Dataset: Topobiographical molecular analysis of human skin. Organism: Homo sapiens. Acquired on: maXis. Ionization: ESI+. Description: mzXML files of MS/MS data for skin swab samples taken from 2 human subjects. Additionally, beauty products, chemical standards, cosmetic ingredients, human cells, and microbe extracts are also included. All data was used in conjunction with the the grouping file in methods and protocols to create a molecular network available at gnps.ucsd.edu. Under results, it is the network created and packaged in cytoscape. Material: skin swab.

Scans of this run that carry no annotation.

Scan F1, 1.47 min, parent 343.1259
105.032 / 38
106.034 / 7
163.074 / 100
164.079 / 12
183.098 / 7
222.056 / 3
282.067 / 3
340.666 / 3

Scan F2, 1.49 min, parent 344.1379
105.032 / 68
106.037 / 13
149.053 / 6
149.991 / 5
153.055 / 7
153.124 / 5
163.074 / 100
164.078 / 27
183.094 / 7
213.121 / 5
230.034 / 6
234.988 / 5
237.022 / 6
241.234 / 6
305.154 / 6
337.175 / 7

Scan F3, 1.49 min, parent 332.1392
105.032 / 27
106.037 / 5
149.058 / 100
150.062 / 15
151.091 / 6
188.058 / 3
271.110 / 3
314.197 / 3

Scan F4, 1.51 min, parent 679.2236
150.057 / 3
163.074 / 4
190.005 / 3
307.116 / 4
335.115 / 3
337.104 / 41
338.109 / 8
364.128 / 4
365.132 / 100
366.137 / 12
367.139 / 7
505.684 / 5
563.142 / 4

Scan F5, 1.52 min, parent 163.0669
105.032 / 100
106.035 / 27
115.078 / 7
116.059 / 6
128.021 / 5
140.033 / 6
141.969 / 5
146.125 / 6
147.086 / 5

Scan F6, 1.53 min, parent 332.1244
105.032 / 45
106.035 / 5
111.043 / 4
119.068 / 4
132.077 / 4
137.056 / 5
149.059 / 100
150.061 / 15
171.105 / 5
177.004 / 5
190.106 / 4
211.002 / 4
233.074 / 4
235.006 / 4
261.147 / 4
289.059 / 4
291.148 / 4
311.055 / 5

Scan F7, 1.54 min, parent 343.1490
105.032 / 23
106.033 / 4
119.051 / 4
156.078 / 3
163.034 / 3
163.073 / 100
164.078 / 12
173.079 / 4
183.102 / 4
203.988 / 3
215.023 / 5
237.080 / 4
269.247 / 4
279.024 / 4
285.084 / 3
302.070 / 4
318.653 / 4
328.070 / 4

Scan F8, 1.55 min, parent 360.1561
105.032 / 53
106.037 / 4
163.073 / 100
164.077 / 11
165.080 / 5
166.097 / 4
211.056 / 3
257.197 / 3
317.285 / 3

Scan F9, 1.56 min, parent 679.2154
163.078 / 5
239.105 / 4
337.103 / 52
338.108 / 16
349.081 / 4
365.134 / 100
366.138 / 21
368.145 / 3
522.116 / 4
561.115 / 5
565.182 / 3
608.374 / 4
658.553 / 4

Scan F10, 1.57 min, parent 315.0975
105.033 / 17
106.035 / 14
109.063 / 5
139.040 / 6
149.019 / 4
149.058 / 100
150.061 / 15
160.050 / 4
177.090 / 26
183.027 / 5
187.116 / 4
191.105 / 5
236.896 / 4
270.051 / 5
279.197 / 5
282.151 / 5
313.154 / 5
313.299 / 9

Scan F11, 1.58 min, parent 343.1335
105.032 / 37
106.037 / 5
139.145 / 4
163.024 / 3
163.073 / 100
164.077 / 16
171.038 / 3
182.092 / 4
204.057 / 3
225.145 / 3
249.078 / 3

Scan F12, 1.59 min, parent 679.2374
149.050 / 7
324.938 / 7
337.102 / 82
338.106 / 26
339.072 / 6
342.110 / 8
352.201 / 7
365.134 / 100
366.137 / 36
367.146 / 5
598.003 / 6

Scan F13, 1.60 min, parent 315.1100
105.032 / 25
125.091 / 4
149.059 / 100
150.061 / 13
158.076 / 3
171.102 / 3
177.089 / 26
178.092 / 8
193.031 / 3
199.091 / 3
242.108 / 3
257.064 / 3
293.024 / 3
295.044 / 3
297.029 / 4
313.172 / 4

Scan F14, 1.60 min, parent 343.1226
105.032 / 36
106.035 / 10
132.993 / 6
149.060 / 7
163.073 / 100
164.077 / 20
190.888 / 5
202.051 / 5
207.018 / 5
229.212 / 4
274.914 / 4
283.027 / 6
296.098 / 4
341.180 / 4
341.257 / 6
341.294 / 5

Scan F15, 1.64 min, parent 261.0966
91.050 / 55
109.101 / 55
113.993 / 47
127.069 / 47
130.047 / 43
132.100 / 85
133.082 / 43
153.984 / 57
191.056 / 49
197.138 / 45
199.111 / 43
214.988 / 49
235.091 / 51
241.045 / 49
244.112 / 100
245.097 / 47
259.125 / 55
259.217 / 53

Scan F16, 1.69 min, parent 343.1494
96.995 / 4
105.032 / 42
106.036 / 16
118.068 / 4
141.016 / 4
152.993 / 4
163.074 / 100
164.077 / 11
215.026 / 4
227.088 / 4
245.884 / 4
261.018 / 4
264.089 / 4
281.003 / 5
292.126 / 4
292.734 / 4
341.118 / 4
341.180 / 5

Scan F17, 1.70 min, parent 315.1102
105.032 / 36
106.037 / 11
111.080 / 6
149.058 / 100
150.060 / 26
177.090 / 16
179.094 / 8
183.972 / 5
197.155 / 6
259.162 / 7
274.878 / 6
280.236 / 5
281.076 / 6
286.176 / 6
290.013 / 7

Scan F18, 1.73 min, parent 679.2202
164.084 / 4
271.123 / 4
337.043 / 5
337.101 / 57
337.849 / 4
338.106 / 13
339.098 / 4
344.003 / 4
365.133 / 100
366.050 / 5
366.139 / 29
367.203 / 5
369.141 / 5
394.111 / 5
395.142 / 5
405.008 / 4
583.151 / 5
659.421 / 5

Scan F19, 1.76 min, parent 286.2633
103.069 / 51
130.980 / 51
139.116 / 53
166.130 / 53
171.102 / 67
191.179 / 51
219.184 / 49
230.085 / 51
233.150 / 49
239.141 / 44
243.231 / 49
244.236 / 100
253.088 / 44
254.146 / 51
261.243 / 56
264.913 / 51
267.165 / 58
268.025 / 47

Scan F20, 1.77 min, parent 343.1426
105.032 / 41
140.994 / 3
163.074 / 100
164.076 / 20
171.089 / 4
183.000 / 3
222.038 / 3
228.138 / 4
238.994 / 3
313.057 / 3

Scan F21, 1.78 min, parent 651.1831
105.032 / 5
132.967 / 5
139.037 / 5
163.072 / 5
215.026 / 5
247.242 / 5
261.100 / 10
307.143 / 13
333.156 / 5
337.102 / 100
338.105 / 22
339.113 / 8
351.954 / 5
365.118 / 5
367.020 / 7
375.120 / 5
412.944 / 5
574.822 / 5

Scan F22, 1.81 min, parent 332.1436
105.032 / 23
108.972 / 5
137.068 / 4
149.059 / 100
150.062 / 15
151.033 / 3
151.140 / 7
155.054 / 4
159.085 / 4
167.078 / 5
168.066 / 3
173.043 / 3
194.079 / 4
218.072 / 4
302.171 / 3
302.713 / 4
312.174 / 3
313.081 / 3

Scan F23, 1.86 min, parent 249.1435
117.919 / 84
137.135 / 84
146.058 / 76
173.058 / 76
183.113 / 92
197.119 / 84
208.913 / 88
209.054 / 100
212.895 / 84
229.209 / 52
230.137 / 76
243.983 / 88

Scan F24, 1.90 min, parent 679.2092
111.068 / 5
147.830 / 4
163.067 / 4
164.079 / 4
196.090 / 4
308.043 / 4
337.104 / 44
338.108 / 12
354.697 / 4
365.134 / 100
366.137 / 18
367.151 / 4
400.074 / 4
438.103 / 5
661.209 / 4
677.212 / 4

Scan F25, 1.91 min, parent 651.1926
105.028 / 5
110.069 / 5
163.080 / 6
225.014 / 5
247.099 / 5
308.022 / 5
337.103 / 100
338.108 / 26
339.109 / 11
365.140 / 5
367.161 / 5
399.070 / 6
411.064 / 6
425.105 / 5
484.063 / 5
496.153 / 6
576.215 / 6
627.166 / 5

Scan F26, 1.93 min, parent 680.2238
105.034 / 5
136.071 / 3
227.091 / 4
258.120 / 4
270.123 / 4
337.103 / 46
338.108 / 7
354.020 / 3
365.134 / 100
366.137 / 22
367.134 / 6
389.013 / 4
475.172 / 3
507.107 / 4
530.206 / 4
551.698 / 4
565.120 / 3
637.585 / 4

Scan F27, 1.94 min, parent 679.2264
106.037 / 5
149.059 / 5
212.098 / 4
227.091 / 4
252.115 / 4
307.049 / 5
325.264 / 6
326.991 / 5
337.100 / 76
338.110 / 13
365.134 / 100
365.654 / 4
366.139 / 26
367.134 / 4
395.114 / 4
402.830 / 5
404.144 / 4
419.096 / 5

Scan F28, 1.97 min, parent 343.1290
105.031 / 48
106.034 / 4
123.045 / 5
138.061 / 4
138.936 / 4
139.049 / 4
147.079 / 4
163.074 / 100
164.075 / 20
172.105 / 5
201.061 / 4
237.025 / 5
307.203 / 5
309.091 / 5
311.114 / 4
314.092 / 5
325.020 / 4
325.246 / 4

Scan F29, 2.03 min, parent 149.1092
105.032 / 100
106.037 / 17
107.046 / 17
119.079 / 17
121.022 / 17
130.104 / 13
133.036 / 17
138.047 / 15
141.051 / 13
146.053 / 17
147.043 / 16
147.064 / 13

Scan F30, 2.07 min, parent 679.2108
105.032 / 10
149.058 / 6
163.075 / 10
207.132 / 7
234.022 / 6
309.143 / 7
334.028 / 6
337.102 / 65
338.109 / 16
365.088 / 9
365.132 / 100
366.136 / 39
367.141 / 9
383.157 / 6
442.123 / 6
512.323 / 6
525.182 / 6
621.116 / 6

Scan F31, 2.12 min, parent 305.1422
105.032 / 8
122.039 / 8
129.051 / 7
137.057 / 100
139.038 / 8
157.096 / 8
171.094 / 8
182.047 / 7
201.132 / 7
209.065 / 8
225.050 / 10
241.086 / 9
273.111 / 17
274.114 / 9
279.067 / 9
285.276 / 15
286.173 / 8
286.281 / 11

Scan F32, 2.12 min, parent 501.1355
152.043 / 53
175.113 / 61
185.080 / 66
186.079 / 55
224.981 / 68
225.044 / 68
241.870 / 61
261.102 / 100
267.161 / 53
280.098 / 76
285.104 / 53
321.121 / 58
343.082 / 55
354.162 / 55
436.207 / 58
443.311 / 53
449.078 / 61
496.348 / 55

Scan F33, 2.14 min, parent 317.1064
105.032 / 15
121.025 / 6
139.037 / 6
149.058 / 100
150.061 / 12
158.119 / 7
159.078 / 6
171.099 / 9
177.089 / 18
187.046 / 6
194.057 / 10
197.081 / 8
221.087 / 7
227.098 / 7
263.093 / 10
264.094 / 7
276.278 / 6
315.203 / 6

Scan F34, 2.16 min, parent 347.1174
110.034 / 25
111.041 / 8
125.059 / 14
133.085 / 8
139.039 / 13
151.001 / 8
153.051 / 27
154.061 / 13
165.056 / 8
167.034 / 8
173.094 / 8
185.078 / 100
186.082 / 23
231.145 / 8
254.149 / 8
292.082 / 9
328.110 / 8
329.058 / 8

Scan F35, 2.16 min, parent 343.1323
105.032 / 45
106.036 / 5
123.039 / 5
133.087 / 5
145.065 / 4
163.073 / 100
164.076 / 11
170.048 / 4
185.079 / 8
199.066 / 5
223.062 / 4
229.112 / 5
250.108 / 4
265.931 / 6
284.987 / 4
296.064 / 4
319.112 / 4
327.204 / 7

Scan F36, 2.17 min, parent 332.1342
105.033 / 20
111.114 / 4
132.080 / 4
137.057 / 6
143.063 / 5
147.028 / 4
149.058 / 100
150.062 / 18
152.039 / 5
173.137 / 4
188.066 / 5
209.077 / 4
217.142 / 4
226.125 / 5
233.068 / 4
277.141 / 4
297.136 / 5
312.266 / 4

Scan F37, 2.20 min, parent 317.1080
105.033 / 71
106.037 / 8
122.033 / 8
149.058 / 100
150.059 / 14
151.034 / 7
153.050 / 9
171.064 / 8
177.092 / 35
177.131 / 8
194.052 / 10
201.133 / 10
209.078 / 23
210.087 / 8
235.096 / 8
273.081 / 8
281.099 / 10
295.138 / 8

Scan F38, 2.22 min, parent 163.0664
97.028 / 12
97.097 / 12
105.031 / 100
106.037 / 39
123.041 / 11
123.969 / 13
125.980 / 13
129.022 / 16
131.047 / 14
144.056 / 14
151.038 / 11
151.074 / 10
161.103 / 13

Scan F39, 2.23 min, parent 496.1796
115.039 / 6
125.060 / 8
133.046 / 8
139.039 / 6
150.074 / 6
153.053 / 13
154.061 / 9
155.069 / 6
185.080 / 100
186.083 / 16
209.077 / 20
210.083 / 7
221.075 / 7
227.089 / 18
281.099 / 24
299.112 / 11
317.123 / 17
347.127 / 11

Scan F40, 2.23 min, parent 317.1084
105.032 / 23
106.037 / 10
109.063 / 9
115.036 / 8
149.058 / 100
150.062 / 38
161.022 / 9
167.064 / 10
177.088 / 18
181.084 / 12
194.055 / 17
197.080 / 17
209.078 / 25
210.079 / 10
227.090 / 14
251.088 / 13
263.090 / 20
281.100 / 11

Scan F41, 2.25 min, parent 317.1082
105.033 / 53
149.058 / 100
151.062 / 11
153.051 / 16
167.066 / 14
177.090 / 40
178.092 / 15
179.033 / 13
182.054 / 14
194.054 / 27
197.079 / 19
198.080 / 11
209.077 / 14
219.098 / 19
227.091 / 34
242.084 / 11
263.091 / 22
281.100 / 16

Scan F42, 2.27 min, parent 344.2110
101.098 / 5
105.032 / 34
106.034 / 5
127.112 / 5
131.053 / 4
149.058 / 3
151.072 / 4
163.074 / 100
164.079 / 9
177.111 / 9
183.116 / 4
193.045 / 6
198.122 / 3
211.071 / 4
220.997 / 5
275.129 / 3
305.237 / 4
327.197 / 12

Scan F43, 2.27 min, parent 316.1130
105.031 / 47
149.059 / 100
150.059 / 27
173.066 / 11
177.089 / 29
178.092 / 10
179.100 / 8
180.147 / 8
194.053 / 8
206.126 / 7
214.077 / 9
255.045 / 8
263.082 / 8
265.082 / 8
279.153 / 9
283.193 / 8
284.158 / 8
298.178 / 7

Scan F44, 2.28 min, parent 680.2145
235.024 / 3
260.114 / 4
337.101 / 42
338.106 / 13
339.108 / 4
340.146 / 3
365.131 / 100
366.137 / 23
383.052 / 4
467.173 / 3
521.658 / 3
525.256 / 3
572.261 / 3
635.088 / 3

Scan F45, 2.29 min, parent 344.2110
105.033 / 29
106.035 / 8
115.053 / 5
124.051 / 5
133.084 / 14
163.074 / 100
164.078 / 19
176.119 / 5
177.112 / 8
178.996 / 5
200.060 / 5
227.026 / 5
239.145 / 6
284.997 / 5
299.081 / 6
325.024 / 5
327.199 / 21
328.198 / 8

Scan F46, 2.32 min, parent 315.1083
95.084 / 6
105.032 / 79
105.069 / 6
106.035 / 7
117.072 / 10
135.076 / 8
139.040 / 8
149.058 / 100
150.062 / 31
151.062 / 6
167.080 / 7
177.089 / 28
181.090 / 9
216.028 / 6
228.093 / 7
261.128 / 7
299.285 / 7
313.198 / 12

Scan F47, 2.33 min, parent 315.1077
105.033 / 41
116.070 / 6
122.090 / 5
144.965 / 8
149.058 / 100
150.063 / 8
151.057 / 6
163.034 / 6
165.133 / 7
177.090 / 16
178.093 / 6
209.080 / 6
220.100 / 6
243.053 / 6
243.093 / 7
283.147 / 6
286.119 / 6
291.128 / 6

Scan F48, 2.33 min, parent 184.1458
97.967 / 56
98.094 / 19
101.049 / 22
101.094 / 100
102.056 / 25
105.077 / 19
113.965 / 36
125.106 / 72
126.105 / 21
141.956 / 26
142.130 / 30
142.873 / 27
147.076 / 20
155.071 / 20
159.969 / 45
167.102 / 22
167.128 / 35
176.145 / 23

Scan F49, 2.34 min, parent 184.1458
97.967 / 29
98.094 / 24
100.110 / 29
101.022 / 28
101.090 / 65
125.104 / 31
125.983 / 51
127.075 / 32
139.075 / 31
141.957 / 100
142.141 / 34
159.970 / 27
164.049 / 24
165.057 / 25
165.088 / 31
169.085 / 55
176.144 / 48
180.152 / 26

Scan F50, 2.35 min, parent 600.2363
129.072 / 13
187.076 / 12
193.900 / 9
204.080 / 10
219.101 / 11
225.038 / 8
249.109 / 100
250.113 / 24
251.127 / 11
261.108 / 13
267.122 / 40
283.151 / 8
284.152 / 12
286.139 / 8
337.102 / 15
365.134 / 32
432.164 / 8
518.674 / 8

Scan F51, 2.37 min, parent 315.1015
100.111 / 4
105.032 / 23
106.034 / 4
120.080 / 4
136.959 / 5
149.058 / 100
150.061 / 8
163.110 / 5
166.084 / 7
167.067 / 4
177.088 / 22
178.087 / 5
181.093 / 4
193.125 / 5
199.072 / 4
223.133 / 5
279.139 / 5
295.036 / 5

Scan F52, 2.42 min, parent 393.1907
110.949 / 47
149.019 / 77
151.040 / 49
175.073 / 49
179.065 / 49
183.051 / 51
197.080 / 53
214.124 / 47
220.105 / 70
251.047 / 51
263.137 / 51
291.043 / 51
297.753 / 64
323.080 / 49
329.176 / 51
347.176 / 100
365.198 / 49
376.170 / 64

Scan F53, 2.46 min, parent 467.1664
107.022 / 51
122.086 / 58
127.040 / 51
135.115 / 56
153.124 / 100
178.021 / 60
211.094 / 65
231.064 / 53
237.052 / 53
243.090 / 53
249.062 / 63
250.074 / 60
281.134 / 93
287.139 / 58
361.092 / 93
386.117 / 58
396.978 / 58
413.903 / 67

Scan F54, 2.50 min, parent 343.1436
105.032 / 20
106.037 / 7
123.043 / 6
141.087 / 5
156.996 / 6
161.065 / 5
163.074 / 100
164.077 / 14
177.017 / 5
181.047 / 22
187.048 / 6
191.039 / 5
207.142 / 6
235.113 / 5
301.143 / 6
325.235 / 6
326.164 / 5
341.162 / 6

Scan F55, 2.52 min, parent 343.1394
105.032 / 54
106.035 / 17
113.061 / 6
119.049 / 6
137.056 / 6
163.073 / 100
164.078 / 13
181.048 / 9
205.072 / 6
209.054 / 6
211.074 / 6
211.140 / 5
227.127 / 5
274.097 / 6
275.198 / 6
287.098 / 5
291.101 / 5
341.145 / 7

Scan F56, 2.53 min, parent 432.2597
131.067 / 7
133.084 / 30
149.060 / 7
152.041 / 7
175.097 / 7
177.113 / 17
213.119 / 7
233.082 / 10
249.122 / 7
265.169 / 9
307.112 / 7
327.198 / 16
371.222 / 11
399.692 / 7
415.251 / 100
416.252 / 21
417.259 / 8
418.877 / 7

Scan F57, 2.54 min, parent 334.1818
102.052 / 6
105.033 / 26
116.930 / 6
138.064 / 6
145.068 / 6
149.058 / 100
150.063 / 22
204.136 / 6
211.059 / 6
232.032 / 6
261.115 / 6
271.006 / 6
273.101 / 6
279.187 / 6
282.178 / 6
294.012 / 6
313.071 / 7
314.106 / 7

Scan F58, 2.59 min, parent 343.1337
105.032 / 53
107.040 / 3
109.062 / 6
123.043 / 3
163.074 / 100
164.077 / 10
165.051 / 5
165.089 / 4
167.106 / 3
178.053 / 4
181.049 / 6
181.074 / 3
194.055 / 4
204.053 / 4
211.072 / 5
235.082 / 4
251.062 / 4
341.195 / 4

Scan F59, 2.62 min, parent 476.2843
110.069 / 11
133.083 / 18
177.110 / 24
181.045 / 11
221.133 / 15
225.094 / 9
239.083 / 9
257.129 / 11
261.112 / 19
262.108 / 13
265.138 / 14
265.161 / 10
279.138 / 17
284.175 / 8
297.147 / 16
415.256 / 20
459.279 / 100
460.283 / 24

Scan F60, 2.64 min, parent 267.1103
95.084 / 3
115.054 / 4
128.060 / 4
141.067 / 5
159.078 / 5
170.071 / 3
187.075 / 13
189.090 / 3
219.098 / 5
221.116 / 4
231.101 / 5
237.111 / 3
249.110 / 100
250.113 / 18
265.147 / 4
